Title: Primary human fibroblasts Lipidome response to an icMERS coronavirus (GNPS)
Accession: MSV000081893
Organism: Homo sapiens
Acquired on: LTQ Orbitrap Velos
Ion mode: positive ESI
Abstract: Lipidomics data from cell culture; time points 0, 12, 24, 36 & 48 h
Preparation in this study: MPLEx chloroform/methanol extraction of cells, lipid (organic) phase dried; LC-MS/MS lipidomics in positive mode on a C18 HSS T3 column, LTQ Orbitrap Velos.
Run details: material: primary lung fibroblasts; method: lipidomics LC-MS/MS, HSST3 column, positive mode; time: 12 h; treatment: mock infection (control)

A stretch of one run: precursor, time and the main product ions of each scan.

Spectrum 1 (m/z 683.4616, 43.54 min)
strong (>30%): 264.2678 265.2712
medium (5-30%): 500.4422 252.2679 282.2781 624.4343 146.9813
weak (<5%): 283.2809 253.2710 552.6063 505.5147 504.5123 256.2632 520.5092

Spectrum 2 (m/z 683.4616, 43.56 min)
strong (>30%): 502.5988 624.5204 503.5857 666.4133
medium (5-30%): 520.6081 265.3080 429.1499 521.6746 504.6620 665.6803 505.6138 552.7828 625.4871
weak (<5%): 444.4774 623.5211 355.1508 664.6827 500.5552 445.4594 630.5923 585.5632 551.5034

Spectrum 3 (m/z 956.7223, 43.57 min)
strong (>30%): 255.2308 227.1995

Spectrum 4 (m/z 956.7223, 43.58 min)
strong (>30%): 255.2432 227.2184
medium (5-30%): 939.8260 359.2888
weak (<5%): 271.2708 387.4050 299.3405 938.6005 256.3055

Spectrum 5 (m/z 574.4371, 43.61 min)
strong (>30%): 556.6802 557.4044 487.5080 555.6130 542.6659 461.5638
medium (5-30%): 537.7758 516.4051 337.3551 539.5344 517.4677 490.3077 514.5505 500.5222 398.9817 415.5085 308.2681 462.5090 459.5294 538.6313 499.4434 268.2670

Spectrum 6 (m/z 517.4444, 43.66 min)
strong (>30%): 405.3841
medium (5-30%): 363.4085 502.5106 406.1481 445.5168
weak (<5%): 499.4765

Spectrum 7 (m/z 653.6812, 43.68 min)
strong (>30%): 327.3485 328.3367 326.3201
medium (5-30%): 635.6257 255.2380 636.5399 621.6378 283.2665
weak (<5%): 593.4492 328.9675 227.2301 595.6132 610.7223 284.3241 617.9611

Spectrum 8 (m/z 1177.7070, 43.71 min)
strong (>30%): 886.6102 885.6074
medium (5-30%): 884.6040 1133.7162 724.5563
weak (<5%): 723.5550 1177.7042

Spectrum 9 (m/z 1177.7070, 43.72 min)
strong (>30%): 886.7366 885.7809
medium (5-30%): 884.7643 1159.8417
weak (<5%): 887.3955 1133.8906

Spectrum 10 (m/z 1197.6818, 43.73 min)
strong (>30%): 336.0657 884.6038
medium (5-30%): 1197.6809 1179.6700 132.9869
weak (<5%): 704.5421 226.0678 744.5324 866.5977 722.5494

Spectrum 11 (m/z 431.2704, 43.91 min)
strong (>30%): 375.2248
medium (5-30%): 320.8937 314.3488 318.9443 413.3223 343.0217
weak (<5%): 209.0480 118.0823 376.2251

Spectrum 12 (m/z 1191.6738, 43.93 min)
strong (>30%): 261.0274 900.5778 884.6036 542.2979 279.0380
medium (5-30%): 380.2459 1191.6742 321.0485 1147.6908 170.9958
weak (<5%): 392.2469 1173.6792 201.0065 434.2576 452.2637 722.5571 440.2672 738.5336 158.9959 219.0170 213.0071

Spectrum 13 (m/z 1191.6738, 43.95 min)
strong (>30%): 900.7050 884.7743
medium (5-30%): 542.3741 1173.8015 780.7262
weak (<5%): 882.7266 1147.9539 901.3934

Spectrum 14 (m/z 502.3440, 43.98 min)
strong (>30%): 390.2177
medium (5-30%): 334.1554 264.2676 446.2799 363.3219
weak (<5%): 278.0927 251.1969

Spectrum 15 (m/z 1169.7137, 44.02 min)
strong (>30%): 1082.7853 1109.7571
medium (5-30%): 818.7502 909.8204 1126.0433 1068.5610 1015.9758 1115.2136 993.6412 1084.7194 765.8459 789.0741 871.7513 1138.0117 999.8563 857.7145 1095.5304 1126.6792 1152.9294 807.9563 830.2141
weak (<5%): 1139.8657

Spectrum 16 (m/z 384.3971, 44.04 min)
strong (>30%): 366.3715 310.3093 323.3297
weak (<5%): 99.1165

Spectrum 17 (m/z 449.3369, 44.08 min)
strong (>30%): 431.4014
medium (5-30%): 432.4837 413.4544 391.4673 393.2956 389.3746 417.4830 390.8524
weak (<5%): 403.4078 239.2392 361.3665 433.2325 151.1374 307.2954 289.2520 291.2687 375.4141 123.1373 347.3215 279.2460 407.4923 414.4320

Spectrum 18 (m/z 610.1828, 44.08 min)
strong (>30%): 355.0686
medium (5-30%): 285.0087 221.0834 299.0608 149.0443 239.0940 281.0504 400.9834 415.0354 418.9939
weak (<5%): 344.9751 167.0549 266.9983 225.0421

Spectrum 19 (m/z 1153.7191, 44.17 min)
strong (>30%): 846.9177 845.8593 1068.7451 1083.0272 1066.7776 833.8859 739.4968 823.5443
medium (5-30%): 1137.0319 540.6039 521.7135 514.5110 383.7894 749.4082
weak (<5%): 528.2119

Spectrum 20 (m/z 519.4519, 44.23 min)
strong (>30%): 407.4050 406.3894
medium (5-30%): 501.5133 504.5000 364.3893 365.3830 405.4252 503.5281 447.4785
weak (<5%): 363.4322 502.7367 461.5194 446.5433 459.3965 463.2967 352.3672

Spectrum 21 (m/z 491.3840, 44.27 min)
strong (>30%): 473.5390
medium (5-30%): 433.5089 435.4352 403.2846 474.4777 483.0403 417.4503 445.5469 434.6750
weak (<5%): 463.5163 365.3098 404.3950 482.2828 343.1333 305.3265 447.4552 449.2876 295.3063 475.4152 235.1554 123.0942 361.4209

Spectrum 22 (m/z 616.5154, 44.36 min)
strong (>30%): 558.4613 123.1166
medium (5-30%): 141.1272 363.1722 124.1200 133.0852 364.1763 115.9064 283.2638 366.2400 604.6446 407.2617 447.9610 218.9490 343.0429 143.0787 139.1306 92.1265

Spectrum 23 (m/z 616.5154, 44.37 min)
strong (>30%): 599.5938 598.6686 558.6119 607.7438 475.4276
medium (5-30%): 581.5672 557.6110 476.4065 528.5033 525.0533 572.2593 504.5407 573.4889 560.5168 531.3898 359.2274 556.6653 584.7603 608.5097 580.6732 518.6995 141.0772

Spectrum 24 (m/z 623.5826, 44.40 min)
strong (>30%): 337.3038 286.2509 339.4034 547.6238
medium (5-30%): 605.5253 567.4315 606.6839 269.1270 511.3832 563.6448 535.3467 549.4910 267.3218
weak (<5%): 531.5557 565.5507 538.1149 184.2183 587.5015 521.5048 614.9656 263.2607 285.2553

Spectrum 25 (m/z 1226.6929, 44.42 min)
strong (>30%): 625.5775 1209.0746 1142.0146 1152.5366 1141.0270 909.6968 878.4734 1197.8591
medium (5-30%): 780.9362 1125.2194 892.6776 1209.7930 627.1487 828.5620 910.7363 1166.9440 1107.2128 856.0519 609.4437 1022.7811 1207.8407 653.5900

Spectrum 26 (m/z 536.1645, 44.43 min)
strong (>30%): 299.0609 281.0503 149.0443 415.0352
medium (5-30%): 344.9751 359.0274 167.0549 223.0628 221.0834 341.0168 239.0939
weak (<5%): 104.1068 326.9647 225.0423 503.1059 147.0651 355.0689

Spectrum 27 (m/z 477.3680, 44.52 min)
strong (>30%): 459.4441
medium (5-30%): 460.4449 419.5120 421.3024 417.3091 441.3448 403.4096 433.2800
weak (<5%): 401.4713 445.4905 432.3285 393.2836 335.3032 418.7004 350.3399 109.1235 193.2148 399.4616 137.1395 123.1052 363.7082 255.1256

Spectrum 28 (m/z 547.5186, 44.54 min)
strong (>30%): 210.1732 530.5456 227.1894
medium (5-30%): 529.5329 341.4139
weak (<5%): 487.5833 531.6972 489.5125 512.4779 511.5718 538.6662

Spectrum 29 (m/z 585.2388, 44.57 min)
strong (>30%): 568.3980 567.5699
medium (5-30%): 566.6039 299.3689 211.1819 527.3245 339.9464 371.3752 524.9309 452.9362 549.4662
weak (<5%): 341.3326 509.3912 543.4487 511.4106 541.9456 483.3981 525.8434 500.1259 529.4896 528.4374 353.1012

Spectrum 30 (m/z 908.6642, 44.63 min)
strong (>30%): 255.2363 227.1734
medium (5-30%): 891.7627 890.9376 515.5250
weak (<5%): 487.4228 256.2239 648.6270 531.4390
